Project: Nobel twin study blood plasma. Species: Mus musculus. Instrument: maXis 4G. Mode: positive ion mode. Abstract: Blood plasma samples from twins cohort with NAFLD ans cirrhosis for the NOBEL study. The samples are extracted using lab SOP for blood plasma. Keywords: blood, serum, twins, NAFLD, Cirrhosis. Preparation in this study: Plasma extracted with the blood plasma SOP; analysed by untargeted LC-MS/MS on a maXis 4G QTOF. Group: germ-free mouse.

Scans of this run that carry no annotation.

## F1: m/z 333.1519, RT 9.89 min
95.087;5.8 122.974;5.8 134.978;7.0 137.976;9.1 146.997;6.4 147.125;6.6 149.059;10.7 151.022;7.2
153.023;7.2 171.020;7.0 177.019;8.0 183.017;6.6 183.032;7.8 184.067;7.2 199.029;7.0 201.013;6.2
222.999;6.6 227.118;8.3 231.066;7.8 238.039;6.8 246.210;6.0 247.226;8.7 253.736;9.9 255.133;6.2
255.177;8.0 279.088;6.8 283.104;10.9 290.065;9.3 313.291;7.8 317.179;16.7 319.663;7.6 329.121;15.7
330.111;7.0 331.136;15.7 331.227;94.2 333.153;100.0

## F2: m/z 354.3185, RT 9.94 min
75.024;12.6 77.006;13.2 78.004;8.5 85.048;14.8 86.098;15.4 89.041;8.7 95.087;23.0 96.092;8.3
97.101;14.6 109.099;7.9 123.121;13.8 125.001;29.5 131.089;10.4 139.079;7.9 149.099;7.5 177.132;8.5
184.072;100.0 185.079;17.7 187.151;7.1 194.160;6.9 219.177;9.6 237.187;7.3 256.261;9.1 264.269;91.2
265.277;9.4 267.271;7.5 313.288;14.4 314.294;22.4 331.300;91.0 332.304;33.3 335.188;13.4 335.299;15.7
336.313;9.6 343.790;9.3 352.329;32.1 354.318;20.9

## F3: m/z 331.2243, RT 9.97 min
89.060;6.5 91.055;6.5 105.032;7.9 109.101;3.8 125.061;9.4 133.099;6.3 167.083;7.9 168.866;4.6
182.987;3.8 193.035;6.1 196.045;8.6 197.075;6.1 214.172;6.5 215.044;5.0 237.050;4.8 237.988;5.7
239.230;5.2 245.186;8.4 251.818;4.2 252.037;6.3 272.209;2.5 293.291;3.8 300.162;9.4 313.158;7.7
329.093;7.5 329.153;4.2 331.226;100.0

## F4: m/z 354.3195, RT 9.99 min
79.022;5.6 82.068;6.0 83.083;4.6 85.103;5.1 86.099;6.4 95.089;13.6 99.063;5.5 105.075;6.5
107.058;4.9 111.084;4.9 113.075;5.9 116.999;4.6 117.074;10.4 121.070;4.6 125.001;9.2 127.095;4.0
165.125;4.9 184.073;82.7 195.139;4.6 234.965;5.8 261.229;4.4 264.269;71.5 265.271;17.8 313.292;20.1
313.662;4.5 314.293;4.4 315.283;4.4 321.092;4.9 331.301;100.0 332.310;13.6 335.186;6.8 335.301;12.4
336.299;7.0 349.299;10.5 352.329;5.6 354.320;10.4

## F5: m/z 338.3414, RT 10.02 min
81.073;7.9 95.088;9.8 101.058;8.1 107.089;10.3 109.100;18.9 111.083;18.9 111.117;7.6 121.105;10.3
123.045;7.2 123.120;10.7 135.116;6.4 161.012;7.9 175.130;9.1 180.089;8.1 184.072;6.7 186.878;11.2
189.010;7.9 190.034;9.3 192.960;6.9 211.118;10.7 213.137;8.6 241.241;10.5 256.260;8.6 258.866;7.2
278.246;9.8 284.246;15.7 285.247;14.8 295.682;7.9 296.259;8.6 303.307;8.1 304.686;7.2 305.187;10.3
306.154;6.9 330.234;19.1 336.244;10.5 338.345;100.0

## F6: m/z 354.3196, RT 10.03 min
75.027;5.7 77.005;9.4 83.086;6.3 100.075;5.7 107.052;12.4 117.072;9.1 121.067;6.7 125.001;24.3
125.038;5.1 131.083;5.2 167.036;5.4 184.075;100.0 185.081;16.0 186.134;5.2 218.047;5.1 221.084;8.2
222.147;5.2 230.137;5.1 231.126;5.2 256.271;9.1 264.267;76.9 265.269;15.4 267.163;6.1 275.282;7.3
311.280;5.2 312.756;5.2 313.287;14.7 314.305;9.4 320.942;6.4 331.304;41.2 331.766;5.5 332.303;17.7
335.291;14.1 349.311;7.3 352.320;5.7 354.324;22.3

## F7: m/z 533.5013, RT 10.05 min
103.076;3.9 127.045;2.1 147.105;2.0 163.107;2.1 166.090;2.1 197.119;2.0 209.101;2.2 256.258;5.2
263.066;2.3 277.137;3.3 278.246;100.0 278.304;2.1 279.250;15.7 281.269;2.7 332.177;2.1 362.268;2.6
380.266;2.6 405.134;2.1 409.050;2.3 433.156;2.3 447.180;2.0 457.328;2.1 464.235;2.2 531.265;2.9
531.357;2.5

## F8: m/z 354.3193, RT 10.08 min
75.025;6.8 77.007;14.1 95.022;4.4 95.088;5.8 97.101;4.5 99.064;12.5 117.073;10.3 121.069;5.8
124.999;9.0 131.086;8.1 172.137;4.2 181.077;3.7 182.194;3.8 184.074;91.6 185.077;8.1 191.179;3.7
224.185;4.0 230.140;3.7 231.215;4.7 239.235;6.5 246.223;3.7 249.151;4.6 256.265;5.6 264.269;67.6
265.277;13.5 266.276;4.5 295.279;6.5 313.296;15.5 314.289;8.1 331.303;100.0 332.312;18.9 335.303;3.7
338.340;4.9 349.311;6.2 352.324;6.2 354.319;49.4

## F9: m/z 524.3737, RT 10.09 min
87.047;8.8 101.061;11.0 104.109;47.9 105.109;9.3 129.093;12.3 133.092;10.0 137.061;8.3 142.940;9.0
162.894;8.3 167.061;10.3 184.074;99.0 185.078;27.3 191.123;11.3 210.193;8.3 211.091;8.3 213.144;9.8
231.097;9.0 235.092;11.0 244.017;13.3 254.148;8.5 258.109;14.0 296.144;9.8 371.256;11.5 378.227;11.5
380.273;9.5 389.253;9.8 420.874;8.5 469.291;8.8 478.918;13.0 487.378;8.5 506.368;21.6 521.309;37.4
522.322;17.5 522.377;13.0 522.597;9.0 524.370;100.0

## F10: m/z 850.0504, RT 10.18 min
86.098;7.6 89.062;9.8 125.003;12.9 129.089;8.0 142.942;10.2 173.994;7.6 175.991;10.2 177.087;10.2
184.074;96.0 185.068;9.8 186.123;8.9 210.164;8.2 236.960;7.8 237.965;9.8 247.004;7.8 269.941;8.2
283.151;10.2 300.918;7.8 307.975;8.0 309.969;8.2 317.936;10.7 353.035;8.7 386.125;9.4 452.931;8.0
551.316;9.6 599.159;8.0 650.434;8.0 667.480;8.5 693.425;12.5 788.501;9.4 793.648;8.7 807.997;100.0
809.006;31.4 846.516;10.0 847.419;11.1 850.038;8.7

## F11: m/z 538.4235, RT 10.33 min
86.095;8.3 89.063;3.5 103.074;3.6 104.107;34.4 107.049;4.2 125.002;15.6 133.089;8.2 140.067;3.9
147.100;4.3 153.053;5.6 157.085;3.9 174.065;3.5 184.075;49.4 184.121;4.5 197.016;4.3 251.048;7.1
252.053;4.0 256.113;3.5 307.104;8.4 311.146;3.8 344.194;3.7 358.202;4.1 363.174;19.7 367.155;4.2
371.088;5.5 390.245;3.8 419.241;13.6 420.239;8.4 475.299;5.8 475.384;3.8 497.281;37.3 498.286;16.3
508.356;4.0 536.268;3.8 536.409;8.3 538.421;100.0

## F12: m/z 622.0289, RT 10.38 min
95.085;2.8 100.081;2.5 123.044;2.6 125.991;2.5 147.101;3.4 169.035;2.8 170.994;5.1 181.082;2.9
182.993;2.8 184.073;3.6 207.919;2.9 212.194;2.5 227.926;3.9 246.923;4.9 247.934;4.2 265.258;2.7
265.948;2.6 267.946;3.6 279.193;2.5 282.280;3.3 331.951;5.0 337.170;7.9 338.173;3.3 338.343;8.5
339.163;13.1 341.158;6.8 343.169;5.8 351.966;2.9 352.943;3.5 393.969;4.3 413.981;2.9 415.972;3.7
477.989;8.7 540.009;7.2 558.025;6.2 622.030;100.0

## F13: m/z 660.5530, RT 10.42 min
304.262;10.1 379.282;100.0 380.285;24.5 381.288;3.3

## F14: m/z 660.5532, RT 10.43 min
304.261;10.7 337.209;3.5 379.222;3.0 379.282;100.0 380.286;23.0 381.287;3.2

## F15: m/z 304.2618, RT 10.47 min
89.059;14.9 123.075;11.6 132.933;12.5 161.094;8.3 164.987;10.8 170.055;14.9 179.100;18.3 203.107;12.0
215.021;10.8 221.148;15.4 230.871;13.7 240.068;8.3 241.116;11.2 259.124;25.7 263.096;10.8 302.286;5.0
304.266;100.0

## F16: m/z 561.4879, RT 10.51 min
81.072;4.9 83.049;5.4 109.099;5.3 120.091;6.5 121.065;6.5 121.102;6.1 124.082;4.7 128.096;4.8
133.082;5.6 162.949;4.9 165.048;6.7 165.161;8.4 173.132;5.2 184.074;14.5 193.156;6.3 222.868;4.7
239.039;4.8 265.252;7.9 269.138;4.7 282.280;11.9 293.245;5.8 307.263;5.1 321.276;7.0 337.209;6.0
346.317;5.1 349.304;7.6 389.261;4.8 417.388;7.0 423.811;5.2 449.336;5.7 479.334;5.8 498.496;5.4
559.138;6.2 559.274;7.4 559.391;13.6 561.486;100.0

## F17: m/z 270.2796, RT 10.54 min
109.102;6.8 113.064;7.2 121.101;2.7 125.099;6.2 144.087;4.7 147.119;5.8 155.115;3.7 165.007;3.3
181.016;3.7 181.159;5.8 189.139;4.8 210.114;7.3 211.096;2.5 221.144;2.5 223.129;3.5 245.104;2.7
270.279;100.0

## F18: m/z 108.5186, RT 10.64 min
86.007;51.1 87.005;47.8 89.009;46.7 96.010;100.0 98.015;44.4

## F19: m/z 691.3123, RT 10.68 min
89.056;9.5 96.090;9.8 103.079;13.0 117.091;22.5 131.109;11.2 133.086;9.8 142.027;11.8 145.106;13.5
145.123;12.1 176.992;9.8 178.983;11.5 184.072;44.4 194.088;8.9 204.089;9.2 205.143;12.4 248.129;9.2
272.141;10.4 297.139;11.5 355.006;10.9 377.150;10.1 379.199;9.2 384.138;10.9 389.222;10.1 405.241;12.4
431.756;9.2 465.277;11.2 489.312;12.4 505.182;10.9 533.785;12.4 587.390;16.1 591.760;9.5 668.991;10.4
688.748;11.5 688.808;12.4 689.530;12.4 691.315;100.0

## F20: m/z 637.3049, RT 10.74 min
83.050;2.1 117.072;1.8 133.099;1.1 147.117;8.4 148.122;1.3 151.014;1.3 159.079;1.2 163.007;0.9
169.075;1.6 175.022;0.9 184.074;1.7 187.014;1.8 227.042;1.0 239.051;1.9 260.996;1.7 264.269;1.0
295.111;1.9 337.024;23.7 338.026;2.8 393.084;13.3 394.096;2.1 410.264;1.0 433.322;1.0 469.110;1.8
470.117;1.0 525.180;13.8 526.188;5.3 527.188;1.5 552.945;1.0 581.242;43.0 582.245;11.9 583.250;3.1
618.632;1.4 633.329;0.9 635.386;1.6 637.305;100.0

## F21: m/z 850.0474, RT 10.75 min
86.096;4.5 138.065;4.4 149.134;3.5 163.017;7.3 173.990;3.4 184.074;100.0 216.954;4.0 227.927;10.3
232.919;3.9 238.949;3.6 246.916;3.4 248.919;4.9 254.105;5.3 260.026;4.2 282.005;5.3 283.287;4.2
311.181;4.0 359.947;4.5 370.978;3.4 379.170;3.4 426.310;4.4 448.307;4.8 452.920;3.8 490.165;3.7
502.307;4.0 543.971;3.6 652.243;3.7 725.551;4.5 749.955;3.5 778.256;3.6 788.616;4.6 808.000;66.7
809.002;13.6 846.034;5.8 846.552;8.5 850.037;4.1

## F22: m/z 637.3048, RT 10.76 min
83.048;5.1 86.099;4.7 119.082;3.3 133.087;3.6 147.117;6.6 161.133;6.3 172.006;2.7 175.016;5.3
181.027;3.4 184.074;6.3 187.120;4.4 190.165;3.1 239.050;5.5 263.256;2.8 263.986;3.3 266.998;2.8
281.087;3.1 308.136;3.6 325.169;3.0 337.026;50.4 338.034;6.8 379.091;3.0 387.961;2.8 393.024;2.8
393.087;36.5 397.215;3.0 469.122;7.2 502.089;3.6 517.599;3.7 525.175;29.8 526.183;10.2 581.243;52.9
582.252;19.8 606.902;3.6 618.610;5.4 637.304;100.0

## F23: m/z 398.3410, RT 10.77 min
107.085;16.7 121.972;23.3 124.999;32.4 135.114;32.4 162.968;16.2 163.027;15.7 167.070;13.3 175.008;15.7
181.926;19.5 184.073;100.0 197.075;19.0 207.065;19.5 209.080;14.3 209.114;16.7 209.980;16.7 220.003;20.0
221.089;28.6 263.253;17.6 264.270;42.4 267.122;16.7 282.095;16.7 288.922;16.2 297.128;25.7 319.033;21.9
329.197;18.1 331.231;18.6 334.176;13.8 350.195;15.7 354.089;16.2 365.272;18.6 376.194;15.7 382.979;15.7
386.793;22.4 388.255;15.2 389.248;15.2 390.257;15.7

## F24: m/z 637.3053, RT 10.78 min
117.072;14.7 133.085;13.9 158.986;15.5 172.907;14.7 184.074;35.1 200.858;17.1 213.119;21.5 221.117;23.1
236.152;17.1 260.993;13.1 264.270;19.9 283.162;17.1 319.169;13.9 337.028;27.1 369.191;25.9 393.086;69.3
429.308;16.3 451.498;15.1 469.111;14.7 474.345;15.5 502.320;15.5 504.588;13.5 510.995;13.9 525.184;51.0
581.245;37.1 582.241;22.3 584.330;18.3 619.617;26.7 633.930;18.7 634.424;18.3 634.480;31.9 634.875;17.1
635.124;13.9 635.220;15.5 635.390;16.7 637.305;100.0

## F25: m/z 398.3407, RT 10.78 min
86.062;15.9 97.065;16.6 116.966;12.5 125.001;13.6 154.089;18.1 163.007;12.5 170.995;23.6 179.105;14.0
184.075;100.0 186.980;15.1 187.028;16.2 191.008;16.6 197.076;11.8 200.993;14.8 201.021;13.3 235.096;13.3
264.265;40.2 269.097;15.9 280.210;13.6 288.923;11.8 296.215;12.9 314.110;12.2 318.170;18.4 331.193;21.0
333.172;17.0 334.171;28.1 337.203;22.9 351.197;17.7 369.193;14.0 370.209;17.3 374.191;18.4 379.322;16.6
381.350;13.3 392.211;28.1 396.221;12.2 398.342;14.4

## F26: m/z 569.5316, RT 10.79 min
77.005;2.4 85.103;2.6 87.099;2.1 113.080;2.1 114.077;2.4 117.076;2.2 131.096;2.1 132.092;1.9
134.032;2.0 140.068;2.9 149.110;2.4 193.078;2.0 230.045;2.3 239.237;2.6 255.210;2.1 268.222;2.0
295.277;3.2 313.294;4.4 317.249;5.4 318.255;2.9 350.186;2.6 421.305;1.9 431.297;3.6 431.793;2.5
449.214;1.9 450.295;1.9 461.259;2.6 478.338;2.6 526.980;2.0 537.495;1.9 551.541;2.4 566.338;2.6
567.282;2.3 567.335;5.9 567.453;2.5 569.531;100.0

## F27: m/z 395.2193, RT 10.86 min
81.073;10.3 83.091;15.1 123.115;19.8 125.002;26.0 125.985;10.7 128.985;13.5 134.993;10.7 156.991;13.2
157.031;10.7 158.999;11.6 165.095;12.5 169.028;11.6 173.010;11.9 174.989;25.7 176.997;11.9 184.074;38.2
189.007;26.3 193.112;10.3 200.995;13.5 208.969;11.9 209.027;11.3 209.077;11.9 217.070;11.9 264.266;23.8
301.098;14.1 313.169;11.3 329.168;13.2 331.187;17.9 333.161;12.9 338.205;11.3 349.194;26.3 367.202;33.5
368.200;12.9 370.201;19.1 393.242;11.0 393.294;100.0

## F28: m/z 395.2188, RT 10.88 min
105.065;16.5 125.019;21.0 128.967;14.3 137.059;17.4 139.981;15.6 141.008;19.6 142.127;16.1 153.020;25.9
156.975;19.2 158.995;21.0 172.983;22.3 184.074;100.0 184.989;14.7 190.960;16.5 190.999;15.2 193.093;14.3
205.016;15.6 209.077;14.3 215.009;16.5 219.027;14.7 264.269;53.1 277.139;17.4 309.151;15.6 313.170;37.9
331.184;25.9 347.192;19.2 349.190;51.3 354.227;17.9 364.237;17.9 367.196;31.7 369.193;25.9 374.214;15.2
385.354;19.6 393.195;15.2 393.225;25.9 393.300;100.0

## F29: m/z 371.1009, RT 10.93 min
82.945;10.1 83.052;7.7 90.952;7.4 91.059;7.2 95.089;9.6 97.065;10.6 125.065;9.6 129.056;19.4
147.069;9.8 149.044;8.8 177.089;7.4 194.055;9.0 205.019;7.2 207.011;8.5 209.076;9.3 215.177;6.9
224.070;8.8 227.011;6.9 240.945;8.8 250.968;8.0 252.118;6.9 255.133;8.2 259.205;8.8 264.831;7.7
267.000;27.4 268.971;13.3 281.054;11.2 284.036;8.8 285.007;22.3 294.179;6.4 314.939;8.0 355.071;100.0
356.073;51.1 359.293;15.4 369.178;8.8 369.423;11.2

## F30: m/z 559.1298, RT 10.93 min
83.086;2.8 101.060;3.0 103.079;2.7 123.091;2.4 161.062;3.4 161.115;5.4 163.993;4.0 177.090;2.9
201.095;2.9 212.980;2.9 216.138;3.4 224.067;3.3 225.042;4.2 228.037;6.0 251.137;4.1 263.126;4.2
268.001;3.8 283.131;2.8 291.173;3.7 292.919;2.4 299.066;6.8 358.068;2.5 359.204;2.6 362.737;3.1
371.111;3.1 373.096;3.6 373.122;3.3 393.740;5.1 410.745;3.5 413.294;3.0 420.358;3.1 536.277;3.3
548.600;2.5 556.367;4.5 557.285;6.5 559.132;100.0

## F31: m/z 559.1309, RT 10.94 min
86.095;2.9 123.041;2.4 177.097;2.8 181.088;2.4 207.037;2.4 223.068;3.3 224.058;3.6 225.041;6.4
227.038;4.0 248.953;2.2 269.004;4.3 271.231;2.6 278.230;2.0 282.048;4.0 283.052;2.6 285.026;2.6
286.016;2.1 299.062;2.6 301.067;2.0 302.063;3.9 327.148;2.0 328.182;2.8 339.261;2.4 355.072;2.5
356.050;2.5 356.078;2.5 357.074;6.6 372.111;2.4 373.103;5.1 374.112;2.7 405.156;2.1 478.335;2.0
542.475;2.9 547.293;2.4 552.345;2.0 559.132;100.0

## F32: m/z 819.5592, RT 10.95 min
86.097;4.3 125.000;4.9 184.074;100.0 185.079;10.0 815.691;6.8 816.702;6.8 819.561;5.4

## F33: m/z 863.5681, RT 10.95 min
79.055;5.7 86.095;11.9 97.101;4.5 101.014;6.9 104.104;5.7 105.064;4.4 111.116;4.4 118.089;5.0
146.982;7.2 160.130;5.6 166.061;5.9 170.058;4.7 181.087;4.5 184.075;100.0 185.075;5.9 186.078;9.0
233.085;4.7 248.995;6.0 257.133;5.9 267.078;4.4 301.702;4.9 335.159;4.4 363.176;4.9 381.187;6.4
384.250;5.1 413.787;9.0 580.696;4.5 593.968;4.9 603.532;66.9 604.539;43.4 605.540;17.4 627.528;9.5
725.553;4.5 860.604;17.0 861.499;5.9 861.602;10.1

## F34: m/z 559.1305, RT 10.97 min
89.060;4.1 101.058;4.3 137.130;6.1 140.066;7.9 141.134;4.5 149.135;4.1 155.077;5.9 163.154;4.7
184.073;5.1 197.083;5.2 203.113;8.8 206.160;4.3 207.030;4.7 209.041;9.5 209.077;5.9 213.040;4.2
223.059;4.8 227.034;8.6 254.249;4.6 267.089;4.1 268.995;6.1 271.101;4.2 274.963;4.2 299.059;4.3
300.059;4.2 335.183;4.7 367.333;4.2 373.099;5.7 374.104;4.7 421.807;6.6 479.328;5.2 539.286;5.2
556.313;4.6 557.265;5.0 557.380;4.7 559.132;100.0

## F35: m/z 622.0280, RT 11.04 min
175.134;3.4 177.089;1.7 184.075;3.1 186.966;2.9 195.063;2.5 197.986;1.8 200.003;1.8 204.964;2.0
225.933;2.1 228.933;1.7 230.901;1.8 242.030;1.7 245.937;4.9 246.930;2.0 247.934;2.1 253.137;1.7
269.934;1.8 274.947;2.4 286.950;1.9 287.941;2.3 290.932;2.5 291.936;1.7 292.924;2.4 333.944;1.8
352.943;2.5 354.203;1.8 393.977;2.6 413.977;2.6 455.985;2.0 475.997;2.2 477.987;2.6 496.240;1.8
540.002;10.4 541.002;1.8 619.408;1.9 622.029;100.0

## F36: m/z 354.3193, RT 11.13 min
75.026;10.6 77.007;5.6 95.016;8.6 95.084;3.8 97.105;5.0 99.065;6.9 100.058;3.4 100.120;5.7
113.033;9.4 113.079;3.7 117.066;4.1 121.068;3.5 127.093;6.1 131.088;6.3 147.085;11.4 184.074;17.7
195.125;4.4 213.219;3.3 230.137;4.4 254.251;8.6 264.272;10.3 265.272;3.3 277.236;3.6 295.278;7.3
296.281;7.0 311.315;13.5 312.318;3.9 313.292;35.5 314.296;6.0 315.289;4.3 331.302;100.0 332.310;17.9
333.298;3.5 349.326;7.6 352.174;4.1 354.321;32.2

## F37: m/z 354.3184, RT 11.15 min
75.005;3.8 75.027;8.7 77.007;14.4 86.057;4.2 86.098;3.9 89.045;4.3 95.016;4.4 96.018;10.6
97.102;3.8 99.063;11.7 117.072;9.3 118.077;4.2 127.094;8.5 131.089;3.8 143.000;4.6 145.112;5.0
147.085;13.0 149.098;5.9 159.125;3.9 165.098;5.4 179.978;3.9 182.235;3.8 184.075;11.9 207.118;4.8
209.076;3.9 219.140;4.1 264.272;5.2 295.283;8.0 296.270;4.5 313.296;26.1 314.296;5.3 331.300;100.0
332.309;35.3 333.304;6.9 349.310;10.4 354.318;37.5

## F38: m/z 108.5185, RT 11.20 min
80.940;47.3 85.009;67.3 87.004;74.6 97.012;47.3 98.014;100.0 99.941;36.4 105.015;94.5

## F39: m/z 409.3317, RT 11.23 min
85.102;8.3 86.098;10.3 98.987;5.4 99.116;11.4 113.132;8.4 124.999;7.9 139.078;5.1 151.078;13.4
165.091;6.5 169.094;6.7 171.995;6.3 173.099;5.1 179.107;12.4 184.073;100.0 185.082;14.1 189.005;12.2
191.106;13.2 233.155;8.4 255.259;5.6 262.252;12.3 264.270;68.0 265.274;20.7 266.281;7.0 267.791;5.4
279.207;8.7 280.163;5.1 289.215;12.5 317.242;5.4 319.193;5.4 337.199;9.0 363.201;12.9 363.300;7.5
400.339;6.1 407.212;18.8 407.307;6.8 409.330;10.9

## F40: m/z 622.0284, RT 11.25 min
89.059;3.4 97.104;3.1 133.100;2.8 146.003;2.4 183.956;2.7 184.076;4.1 186.966;6.2 191.105;2.5
207.986;3.1 225.927;3.3 226.216;3.8 227.927;4.1 229.918;2.9 241.943;3.8 246.987;3.2 274.929;5.2
275.275;4.9 288.935;2.6 292.923;5.1 299.976;2.4 310.311;43.9 311.318;12.9 331.959;2.9 341.307;3.0
350.944;3.3 393.970;4.8 394.968;3.5 413.975;5.4 455.985;2.5 477.995;8.2 481.353;2.5 497.978;2.5
540.003;10.1 558.016;2.8 619.403;6.5 622.029;100.0
